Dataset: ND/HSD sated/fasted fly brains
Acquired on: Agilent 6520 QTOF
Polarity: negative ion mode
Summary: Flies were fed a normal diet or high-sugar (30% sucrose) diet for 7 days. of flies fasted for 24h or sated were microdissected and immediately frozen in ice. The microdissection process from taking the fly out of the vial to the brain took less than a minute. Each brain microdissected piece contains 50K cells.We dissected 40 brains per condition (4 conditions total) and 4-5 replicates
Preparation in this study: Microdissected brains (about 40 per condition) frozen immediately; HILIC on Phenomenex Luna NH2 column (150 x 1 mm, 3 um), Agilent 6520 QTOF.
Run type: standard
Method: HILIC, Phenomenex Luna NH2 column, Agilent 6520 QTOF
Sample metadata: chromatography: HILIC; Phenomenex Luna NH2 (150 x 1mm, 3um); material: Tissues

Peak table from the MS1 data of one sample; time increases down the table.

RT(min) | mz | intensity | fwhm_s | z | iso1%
14.94 | 330.896 | 5.4e2 | 11 | - | -
14.95 | 212.910 | 9.8e2 | 40 | - | -
14.97 | 272.883 | 6.4e2 | 33 | - | -
14.97 | 339.036 | 5.7e2 | 28 | - | -
14.99 | 212.912 | 8.4e2 | 9 | - | -
14.99 | 220.885 | 5.4e2 | 14 | - | -
15.00 | 983.999 | 8.3e2 | 54 | - | -
15.00 | 227.199 | 8.0e2 | 13 | - | -
15.00 | 248.869 | 7.9e2 | 13 | - | -
15.00 | 165.021 | 7.3e2 | 9 | - | -
15.00 | 881.022 | 4.7e2 | 16 | - | -
15.02 | 156.988 | 9.8e2 | 53 | - | -
15.02 | 285.096 | 6.9e2 | 6 | - | -
15.02 | 430.834 | 4.7e2 | 18 | - | -
15.04 | 134.932 | 5.8e2 | 16 | - | -
15.05 | 249.032 | 1.0e3 | 9 | - | -
15.05 | 176.981 | 6.7e2 | 42 | - | -
15.07 | 116.961 | 1.2e3 | 34 | - | -
15.09 | 253.020 | 8.1e2 | 19 | - | -
15.09 | 709.942 | 5.2e2 | 9 | - | -
15.10 | 366.884 | 8.7e2 | 48 | - | -
15.14 | 194.940 | 8.3e2 | 5 | - | -
15.14 | 174.060 | 5.6e2 | 13 | - | -
15.15 | 312.902 | 5.8e2 | 10 | - | -
15.15 | 330.901 | 5.6e2 | 25 | - | -
15.17 | 194.902 | 9.0e2 | 19 | - | -
15.17 | 120.038 | 6.2e2 | 30 | - | -
15.19 | 186.973 | 7.4e2 | 71 | - | -
15.19 | 208.068 | 6.8e2 | 17 | - | -
15.19 | 230.858 | 6.2e2 | 47 | - | -
15.20 | 121.030 | 9.4e2 | 34 | - | -
15.20 | 135.031 | 6.2e2 | 28 | - | -
15.20 | 220.887 | 4.6e2 | 21 | - | -
15.24 | 150.941 | 8.7e2 | 10 | - | -
15.24 | 308.838 | 7.6e2 | 7 | - | -
15.27 | 196.997 | 5.4e2 | 7 | - | -
15.27 | 256.235 | 4.8e2 | 28 | - | -
15.29 | 235.181 | 7.6e2 | 81 | - | -
15.29 | 193.053 | 6.4e2 | 32 | - | -
15.29 | 174.061 | 5.6e2 | 20 | - | -
15.29 | 388.819 | 4.7e2 | 6 | - | -
15.29 | 490.800 | 4.5e2 | 12 | - | -
15.30 | 386.817 | 4.6e2 | 6 | - | -
15.32 | 274.882 | 1.0e3 | 54 | - | -
15.32 | 312.897 | 7.8e2 | 25 | - | -
15.32 | 208.071 | 6.1e2 | 11 | - | -
15.32 | 348.863 | 4.9e2 | 11 | - | -
15.32 | 165.023 | 4.7e2 | 21 | - | -
15.34 | 270.930 | 1.0e3 | 37 | - | -
15.35 | 997.007 | 5.4e2 | 9 | - | -
15.37 | 150.943 | 7.8e2 | 12 | - | -
15.37 | 289.907 | 5.9e2 | 25 | - | -
15.39 | 176.045 | 1.2e3 | 86 | - | -
15.40 | 248.873 | 8.5e2 | 29 | - | -
15.40 | 199.171 | 5.6e2 | 33 | - | -
15.40 | 254.954 | 4.9e2 | 8 | - | -
15.42 | 116.963 | 8.2e2 | 8 | - | -
15.42 | 430.828 | 5.5e2 | 6 | - | -
15.44 | 177.041 | 6.1e2 | 49 | - | -
15.44 | 372.866 | 5.1e2 | 15 | - | -
15.44 | 186.972 | 4.7e2 | 7 | - | -
15.47 | 196.993 | 6.4e2 | 36 | - | -
15.49 | 116.961 | 9.3e2 | 38 | - | -
15.49 | 327.014 | 7.4e2 | 7 | - | -
15.49 | 402.997 | 4.6e2 | 8 | - | -
15.50 | 194.940 | 8.4e2 | 9 | - | -
15.50 | 174.058 | 7.4e2 | 14 | - | -
15.50 | 192.951 | 6.0e2 | 14 | - | -
15.52 | 354.853 | 6.2e2 | 38 | - | -
15.52 | 337.899 | 4.7e2 | 46 | - | -
15.54 | 193.057 | 7.6e2 | 7 | - | -
15.54 | 412.821 | 5.9e2 | 26 | - | -
15.54 | 190.898 | 5.2e2 | 34 | - | -
15.54 | 272.877 | 5.1e2 | 9 | - | -
15.54 | 129.090 | 4.9e2 | 8 | - | -
15.55 | 208.072 | 5.1e2 | 7 | - | -
15.55 | 227.201 | 4.9e2 | 45 | - | -
15.57 | 371.867 | 5.4e2 | 28 | - | -
15.59 | 253.019 | 9.0e2 | 21 | - | -
15.59 | 192.955 | 8.7e2 | 7 | - | -
15.60 | 143.107 | 8.0e2 | 27 | - | -
15.60 | 290.905 | 5.3e2 | 21 | - | -
15.62 | 150.940 | 6.7e2 | 17 | - | -
15.62 | 235.179 | 5.9e2 | 13 | - | -
15.62 | 268.898 | 5.9e2 | 22 | - | -
15.62 | 176.985 | 4.9e2 | 7 | - | -
15.62 | 354.857 | 4.9e2 | 12 | - | -
15.64 | 248.870 | 8.1e2 | 25 | - | -
15.64 | 236.861 | 6.3e2 | 26 | - | -
15.64 | 230.910 | 5.1e2 | 11 | - | -
15.64 | 220.887 | 4.9e2 | 13 | - | -
15.65 | 346.878 | 6.3e2 | 24 | - | -
15.67 | 430.830 | 7.0e2 | 16 | - | -
15.69 | 287.912 | 8.9e2 | 15 | - | -
15.70 | 270.934 | 8.0e2 | 10 | - | -
15.72 | 272.881 | 5.9e2 | 19 | - | -
15.72 | 261.060 | 5.6e2 | 12 | - | -
15.72 | 327.012 | 5.4e2 | 14 | - | -
15.74 | 165.027 | 5.0e2 | 19 | - | -
15.75 | 150.938 | 9.9e2 | 13 | - | -
15.75 | 194.904 | 8.7e2 | 41 | - | -
15.75 | 312.983 | 4.9e2 | 11 | - | -
15.77 | 253.022 | 7.2e2 | 36 | - | -
15.79 | 193.052 | 6.5e2 | 9 | - | -
15.79 | 430.836 | 6.2e2 | 13 | - | -
15.80 | 173.080 | 5.5e2 | 13 | - | -
15.84 | 156.984 | 8.6e2 | 13 | - | -
15.84 | 137.937 | 6.7e2 | 8 | - | -
15.84 | 386.815 | 5.0e2 | 30 | - | -
15.85 | 311.901 | 8.6e2 | 45 | - | -
15.85 | 138.938 | 8.5e2 | 31 | - | -
15.85 | 285.102 | 8.0e2 | 8 | - | -
15.87 | 327.016 | 6.7e2 | 45 | - | -
15.87 | 195.046 | 4.7e2 | 18 | - | -
15.89 | 152.929 | 5.6e2 | 10 | - | -
15.89 | 490.801 | 5.4e2 | 19 | - | -
15.89 | 365.890 | 4.6e2 | 27 | - | -
15.90 | 325.020 | 1.1e3 | 38 | - | -
15.90 | 150.941 | 9.4e2 | 6 | - | -
15.95 | 430.832 | 6.8e2 | 5 | - | -
15.95 | 257.924 | 4.7e2 | 6 | - | -
15.97 | 256.237 | 5.0e2 | 21 | - | -
15.97 | 173.076 | 4.9e2 | 12 | - | -
16.07 | 285.099 | 6.9e2 | 12 | - | -
16.07 | 248.872 | 6.4e2 | 11 | - | -
16.07 | 199.167 | 5.4e2 | 8 | - | -
16.09 | 249.031 | 1.1e3 | 19 | - | -
16.09 | 212.910 | 6.4e2 | 14 | - | -
16.09 | 193.055 | 5.8e2 | 33 | - | -
16.10 | 312.897 | 9.4e2 | 8 | - | -
16.10 | 1031.980 | 5.0e2 | 50 | - | -
16.10 | 174.057 | 4.9e2 | 5 | - | -
16.14 | 354.854 | 6.0e2 | 57 | - | -
16.14 | 444.861 | 4.8e2 | 18 | - | -
16.17 | 807.991 | 6.6e2 | 32 | - | -
16.24 | 353.856 | 4.8e2 | 45 | - | -
16.24 | 339.033 | 4.5e2 | 6 | - | -
16.25 | 490.800 | 6.6e2 | 26 | - | -
16.30 | 188.904 | 1.0e3 | 8 | - | -
16.30 | 194.940 | 6.8e2 | 10 | - | -
16.30 | 270.928 | 6.0e2 | 21 | - | -
16.30 | 165.029 | 4.7e2 | 11 | - | -
16.32 | 287.910 | 1.2e3 | 34 | - | -
16.32 | 208.070 | 8.1e2 | 11 | - | -
16.32 | 137.935 | 7.8e2 | 7 | - | -
16.32 | 253.017 | 7.4e2 | 21 | - | -
16.32 | 337.898 | 6.7e2 | 21 | - | -
16.32 | 346.879 | 5.6e2 | 17 | - | -
16.32 | 177.039 | 5.6e2 | 27 | - | -
16.32 | 272.883 | 5.3e2 | 15 | - | -
16.34 | 186.973 | 5.7e2 | 28 | - | -
16.34 | 156.988 | 5.3e2 | 7 | - | -
16.35 | 150.941 | 9.0e2 | 8 | - | -
16.35 | 194.906 | 8.3e2 | 11 | - | -
16.37 | 212.912 | 6.2e2 | 15 | - | -
16.37 | 339.037 | 6.2e2 | 8 | - | -
16.39 | 412.828 | 6.4e2 | 6 | - | -
16.39 | 285.049 | 4.9e2 | 10 | - | -
16.44 | 794.009 | 8.1e2 | 17 | - | -
16.45 | 196.904 | 1.1e3 | 26 | - | -
16.45 | 283.264 | 8.4e2 | 52 | - | -
16.45 | 412.821 | 7.8e2 | 50 | - | -
16.45 | 365.886 | 6.6e2 | 22 | - | -
16.47 | 270.887 | 1.0e3 | 8 | - | -
16.49 | 335.902 | 5.5e2 | 42 | - | -
16.50 | 236.862 | 5.3e2 | 10 | - | -
16.52 | 997.016 | 4.6e2 | 24 | - | -
16.54 | 270.933 | 6.1e2 | 19 | - | -
16.55 | 253.023 | 6.4e2 | 17 | - | -
16.55 | 312.986 | 4.6e2 | 12 | - | -
16.55 | 257.928 | 4.5e2 | 7 | - | -
16.57 | 490.804 | 6.5e2 | 11 | - | -
16.59 | 372.865 | 5.4e2 | 10 | - | -
16.60 | 249.031 | 1.0e3 | 17 | - | -
16.60 | 116.961 | 6.9e2 | 36 | - | -
16.60 | 212.913 | 6.5e2 | 15 | - | -
16.60 | 354.851 | 6.5e2 | 10 | - | -
16.60 | 208.072 | 6.0e2 | 9 | - | -
16.62 | 176.045 | 1.1e3 | 10 | - | -
16.62 | 214.915 | 1.0e3 | 9 | - | -
16.62 | 285.098 | 5.2e2 | 4 | - | -
16.62 | 338.896 | 5.2e2 | 42 | - | -
16.64 | 997.010 | 5.3e2 | 5 | - | -
16.70 | 339.033 | 6.1e2 | 23 | - | -
16.70 | 233.060 | 4.8e2 | 12 | - | -
16.74 | 174.058 | 5.8e2 | 27 | - | -
16.74 | 327.015 | 4.9e2 | 7 | - | -
16.75 | 248.871 | 7.4e2 | 56 | - | -
16.75 | 235.184 | 4.9e2 | 10 | - | -
16.77 | 249.035 | 7.9e2 | 8 | - | -
16.77 | 199.171 | 4.8e2 | 23 | - | -
16.79 | 177.040 | 6.1e2 | 19 | - | -
16.80 | 313.926 | 5.4e2 | 25 | - | -
16.80 | 431.833 | 5.0e2 | 13 | - | -
16.84 | 983.998 | 8.6e2 | 79 | - | -
16.84 | 285.097 | 6.4e2 | 22 | - | -
16.84 | 335.906 | 4.9e2 | 9 | - | -
16.85 | 214.916 | 1.2e3 | 10 | - | -
16.85 | 257.923 | 6.0e2 | 25 | - | -
16.87 | 150.935 | 8.3e2 | 7 | - | -
